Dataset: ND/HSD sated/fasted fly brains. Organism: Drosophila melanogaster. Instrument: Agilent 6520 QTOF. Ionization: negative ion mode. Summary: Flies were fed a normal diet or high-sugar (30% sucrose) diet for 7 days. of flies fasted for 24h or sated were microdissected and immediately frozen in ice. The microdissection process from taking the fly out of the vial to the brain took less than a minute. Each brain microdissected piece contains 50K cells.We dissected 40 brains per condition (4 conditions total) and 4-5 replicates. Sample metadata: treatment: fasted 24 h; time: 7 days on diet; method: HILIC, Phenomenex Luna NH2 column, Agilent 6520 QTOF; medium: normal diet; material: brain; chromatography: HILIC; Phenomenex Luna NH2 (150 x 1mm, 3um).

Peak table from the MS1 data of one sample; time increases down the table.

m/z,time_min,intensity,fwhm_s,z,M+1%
379.908,23.71,9.3e2,55,-,-
330.903,23.73,1.5e3,29,-,-
270.929,23.74,7.9e2,8,-,-
516.797,23.74,7.7e2,12,-,-
838.743,23.74,7.1e2,58,-,-
761.767,23.76,8.8e2,65,-,-
212.918,23.76,6.9e2,8,-,-
288.914,23.78,1.4e3,5,-,-
640.779,23.78,9.5e2,20,-,-
332.882,23.79,7.3e2,12,-,-
196.912,23.81,1.1e3,15,-,-
212.913,23.84,1.3e3,16,-,-
311.903,23.84,1.3e3,109,-,-
597.820,23.84,7.7e2,14,-,-
537.806,23.84,7.6e2,69,-,-
613.786,23.84,7.3e2,18,-,-
1000.924,23.86,9.8e2,28,-,-
681.791,23.86,8.2e2,46,-,-
734.768,23.86,7.7e2,27,-,-
150.938,23.88,8.3e2,49,-,-
551.817,23.88,7.2e2,21,-,-
442.017,23.93,1.6e3,19,-,-
621.827,23.93,7.7e2,29,-,-
319.889,23.93,7.2e2,30,-,-
254.906,23.94,1.3e3,4,-,-
155.061,23.94,9.6e2,39,-,-
235.915,23.94,6.9e2,5,-,-
260.917,23.96,1.2e3,11,-,-
413.823,23.96,1.1e3,26,-,-
380.905,23.98,1.9e3,86,-,-
314.893,23.98,1.3e3,23,-,-
658.790,23.98,9.2e2,74,-,-
272.880,23.99,1.1e3,17,-,-
216.921,23.99,7.0e2,16,-,-
478.835,24.03,7.9e2,41,-,-
880.029,24.04,1.1e3,9,-,-
371.866,24.04,9.2e2,23,-,-
306.079,24.04,7.5e2,23,-,-
372.863,24.06,1.6e3,30,-,-
212.917,24.06,1.2e3,18,-,-
314.888,24.06,9.3e2,8,-,-
291.085,24.06,8.7e2,64,-,-
176.981,24.06,8.6e2,50,-,-
622.823,24.08,1.3e3,154,-,-
399.864,24.11,1.3e3,88,-,-
275.881,24.11,8.2e2,17,-,-
700.786,24.11,7.8e2,8,-,-
255.232,24.13,7.4e2,11,-,-
254.907,24.14,1.4e3,13,-,-
413.875,24.18,1.3e3,24,-,-
288.912,24.23,1.3e3,13,-,-
285.049,24.23,7.8e2,8,-,-
314.890,24.24,1.2e3,13,-,-
233.047,24.24,7.8e2,20,-,-
330.901,24.26,1.3e3,11,-,-
198.954,24.26,7.9e2,12,-,-
339.899,24.29,8.9e2,17,-,-
699.793,24.29,7.5e2,24,-,-
272.880,24.31,1.2e3,15,-,-
134.975,24.31,9.3e2,7,-,-
317.894,24.31,7.4e2,8,-,-
255.235,24.33,8.7e2,8,-,-
392.858,24.33,7.3e2,27,-,-
364.893,24.36,7.8e2,9,-,-
208.071,24.36,7.3e2,18,-,-
330.906,24.38,1.5e3,20,-,-
285.047,24.38,6.9e2,5,-,-
143.107,24.39,7.7e2,68,-,-
595.802,24.39,7.7e2,11,-,-
196.908,24.41,1.5e3,11,-,-
554.813,24.41,1.0e3,30,-,-
295.886,24.44,8.8e2,14,-,-
432.827,24.46,8.8e2,7,-,-
186.973,24.49,1.2e3,10,-,-
596.812,24.49,1.1e3,17,-,-
176.976,24.49,8.8e2,25,-,-
597.820,24.49,7.1e2,29,-,-
1000.923,24.53,1.1e3,45,-,-
1030.013,24.53,9.2e2,27,-,-
372.862,24.54,1.3e3,14,-,-
968.000,24.54,8.1e2,130,-,-
595.786,24.54,7.7e2,7,-,-
430.831,24.56,1.7e3,9,1,41
658.790,24.56,1.1e3,56,1,38
176.048,24.56,8.1e2,13,-,-
155.061,24.58,1.1e3,14,-,-
270.929,24.58,8.5e2,8,-,-
332.886,24.58,7.8e2,21,-,-
255.236,24.59,7.9e2,19,-,-
259.921,24.61,2.1e3,127,-,-
288.911,24.61,1.6e3,29,-,-
176.933,24.61,1.4e3,46,-,-
272.884,24.61,1.1e3,8,-,-
254.955,24.61,1.0e3,21,-,-
452.829,24.61,7.4e2,13,-,-
595.795,24.63,8.5e2,15,-,-
276.931,24.64,8.0e2,14,-,-
168.964,24.64,7.0e2,17,-,-
956.973,24.66,1.1e3,26,-,-
141.018,24.66,1.0e3,5,-,-
1002.916,24.66,9.3e2,15,-,-
431.830,24.66,7.6e2,20,-,-
537.807,24.68,8.3e2,18,-,-
356.844,24.68,7.1e2,21,-,-
314.894,24.73,1.3e3,29,-,-
291.091,24.76,7.4e2,10,-,-
313.901,24.78,7.1e2,34,-,-
288.909,24.79,2.0e3,32,-,-
197.039,24.79,1.3e3,30,-,-
683.789,24.79,9.7e2,115,-,-
550.767,24.79,7.9e2,25,-,-
478.833,24.79,7.3e2,12,-,-
252.924,24.81,1.6e3,75,-,-
413.854,24.81,1.5e3,5,-,-
374.854,24.81,1.4e3,84,-,-
501.839,24.81,1.4e3,119,-,-
196.908,24.81,1.3e3,15,-,-
330.846,24.81,9.6e2,11,-,-
681.792,24.81,9.5e2,62,-,-
623.820,24.81,8.6e2,12,-,-
561.815,24.81,7.1e2,17,-,-
339.896,24.83,1.1e3,44,-,-
392.854,24.83,8.5e2,42,-,-
550.772,24.83,8.0e2,12,-,-
372.863,24.84,1.8e3,111,-,-
260.920,24.84,1.6e3,59,-,-
516.801,24.84,7.0e2,6,-,-
596.812,24.86,1.4e3,39,-,-
354.855,24.86,1.4e3,84,1,38
255.232,24.86,1.0e3,33,-,-
380.906,24.88,2.1e3,126,-,-
416.871,24.88,1.7e3,134,-,-
1002.923,24.88,1.1e3,46,-,-
691.976,24.88,1.0e3,15,-,-
168.961,24.88,6.9e2,7,-,-
478.838,24.89,6.9e2,5,-,-
353.858,24.91,1.2e3,21,-,-
502.837,24.91,1.0e3,58,-,-
253.020,24.91,9.5e2,22,-,-
621.825,24.91,7.7e2,64,-,-
492.798,24.91,7.3e2,23,-,-
216.919,24.91,6.9e2,8,-,-
430.835,24.93,2.1e3,223,-,-
637.787,24.93,1.1e3,87,-,-
198.953,24.93,1.1e3,48,-,-
276.931,24.93,8.9e2,30,-,-
166.023,24.94,2.4e3,65,-,-
442.870,24.94,1.4e3,124,-,-
455.834,24.96,1.6e3,25,-,-
330.904,24.96,1.6e3,35,-,-
212.913,24.96,1.5e3,37,-,-
196.906,24.96,1.4e3,8,-,-
114.926,24.96,1.2e3,30,-,-
150.939,24.96,1.1e3,24,-,-
537.808,24.96,9.5e2,78,-,-
285.045,24.96,8.6e2,16,-,-
291.085,24.96,8.6e2,18,-,-
735.766,24.96,7.1e2,33,-,-
762.770,24.96,7.1e2,28,-,-
408.862,24.96,6.9e2,7,-,-
614.781,24.98,8.8e2,39,-,-
235.919,24.98,7.9e2,20,-,-
233.043,24.99,8.6e2,13,-,-
192.904,25.01,2.2e3,144,-,-
138.938,25.01,1.9e3,64,-,-
314.897,25.01,1.6e3,13,-,-
252.926,25.01,1.4e3,8,-,-
399.864,25.01,1.3e3,21,-,-
275.879,25.01,1.1e3,23,-,-
287.911,25.01,9.0e2,23,-,-
340.895,25.01,7.8e2,19,-,-
538.805,25.01,7.7e2,32,-,-
171.139,25.01,7.5e2,20,-,-
320.887,25.01,7.1e2,42,-,-
259.921,25.03,2.4e3,70,-,-
552.821,25.03,2.1e3,19,-,-
655.794,25.03,1.2e3,200,-,-
595.792,25.03,1.2e3,32,-,-
838.742,25.03,1.0e3,60,-,-
560.810,25.03,9.6e2,7,-,-
317.890,25.03,9.6e2,29,-,-
208.070,25.03,9.3e2,57,-,-
255.236,25.03,9.0e2,35,-,-
94.981,25.03,7.7e2,51,-,-
373.861,25.03,7.5e2,24,-,-
716.759,25.03,7.2e2,75,-,-
864.738,25.03,7.1e2,88,1,59
176.931,25.04,2.0e3,25,-,-
196.904,25.04,1.7e3,23,-,-
212.912,25.04,1.5e3,20,-,-
353.859,25.04,1.2e3,12,-,-
196.934,25.04,9.2e2,7,-,-
319.888,25.06,8.5e2,46,-,-
553.818,25.08,1.3e3,275,-,-
400.860,25.08,8.6e2,11,-,-
168.965,25.08,6.9e2,13,-,-
638.783,25.09,2.1e3,296,-,-
332.892,25.09,1.2e3,8,-,-
581.815,25.09,7.8e2,69,-,-
356.847,25.09,6.9e2,19,-,-
